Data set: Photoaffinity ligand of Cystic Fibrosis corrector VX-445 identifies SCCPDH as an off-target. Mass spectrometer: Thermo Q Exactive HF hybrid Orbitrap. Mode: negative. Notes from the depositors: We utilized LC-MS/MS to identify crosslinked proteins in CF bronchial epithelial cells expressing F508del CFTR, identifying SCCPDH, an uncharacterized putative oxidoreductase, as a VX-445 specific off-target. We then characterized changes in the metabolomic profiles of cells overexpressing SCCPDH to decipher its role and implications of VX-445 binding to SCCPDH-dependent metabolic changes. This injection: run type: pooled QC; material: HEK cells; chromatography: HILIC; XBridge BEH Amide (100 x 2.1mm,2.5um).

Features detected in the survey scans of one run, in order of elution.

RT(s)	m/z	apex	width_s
88	185.0273	4.7e4	4
88	554.2895	4.3e4	3
88	210.8838	4.0e4	2
88	526.3517	3.9e4	3
88	123.9013	3.9e4	4
88	491.0174	3.6e4	5
88	747.5676	3.5e4	4
88	530.2897	3.5e4	3
88	159.0067	3.3e4	9
89	207.0119	1.7e5	3
89	540.3315	1.6e5	3
89	186.1131	1.1e5	4
89	226.8011	1.1e5	3
89	483.1521	9.8e4	3
89	431.0159	8.9e4	4
89	594.3424	8.9e4	3
89	199.1700	8.8e4	3
89	449.0066	7.9e4	5
89	478.2582	6.6e4	3
89	481.0132	5.7e4	6
89	136.8624	5.4e4	12
89	513.0190	4.5e4	5
89	568.3629	4.4e4	3
89	287.0846	4.2e4	3
89	477.0014	3.9e4	3
89	441.0197	3.9e4	6
89	223.7981	3.9e4	2
89	304.9646	3.8e4	4
89	395.2568	3.5e4	3
89	480.3100	3.5e4	4
89	411.0095	3.4e4	15
89	102.9485	3.3e4	16
89	566.3105	3.2e4	4
89	471.0094	3.1e4	15
89	132.8672	2.0e5	6
89	224.8033	1.8e5	3
89	434.9893	1.5e5	4
89	134.8644	1.3e5	10
89	399.0097	1.1e5	4
89	115.0757	8.6e4	4
89	93.0345	7.4e4	12
89	463.0226	7.1e4	4
89	384.9942	6.6e4	4
89	317.0068	6.5e4	13
89	316.7392	6.2e4	2
89	171.0116	6.0e4	3
89	538.3157	6.0e4	3
89	115.0393	5.6e4	9
89	459.0106	4.9e4	6
89	444.9954	4.5e4	4
89	394.9978	4.5e4	5
89	522.2846	4.2e4	3
89	415.0035	3.9e4	22
89	363.9520	3.9e4	3
89	409.0138	3.9e4	5
89	447.0097	3.8e4	21
89	304.9822	3.8e4	6
89	382.9973	3.5e4	22
89	466.9971	3.4e4	5
89	96.9696	3.4e4	15
89	473.0260	3.4e4	8
89	249.0776	3.3e4	3
89	273.0984	3.1e4	7
89	226.9868	1.0e5	4
89	367.0033	9.6e4	5
89	417.0007	7.8e4	5
89	413.0256	6.3e4	3
89	597.3060	6.0e4	4
89	427.0045	5.0e4	4
89	363.0286	4.5e4	7
89	445.0312	4.1e4	6
89	465.0002	3.2e4	13
90	524.3000	8.8e4	3
90	381.0192	7.0e4	6
90	334.9975	6.7e4	6
90	199.0067	5.0e4	4
90	362.9921	4.1e4	6
90	599.3216	1.8e5	4
90	126.9043	1.3e5	8
90	307.1125	9.8e4	4
90	349.0128	6.9e4	10
90	201.0766	8.1e4	18
90	267.0101	3.3e4	9
90	127.0005	3.2e4	9
91	165.0188	1.3e5	13
92	106.0407	9.4e4	2
93	121.0288	5.3e4	14
93	115.9200	3.9e4	14
94	116.9278	2.0e5	19
94	160.8414	5.3e4	6
94	162.8385	4.5e4	7
95	143.0707	8.8e4	8
95	145.0500	2.3e5	7
96	106.0407	1.4e5	1
96	157.0500	4.4e4	7
98	106.0406	1.0e5	1
100	117.0550	2.1e5	5
100	101.0242	1.8e5	5
100	241.9888	3.7e4	4
100	106.0406	8.4e4	2
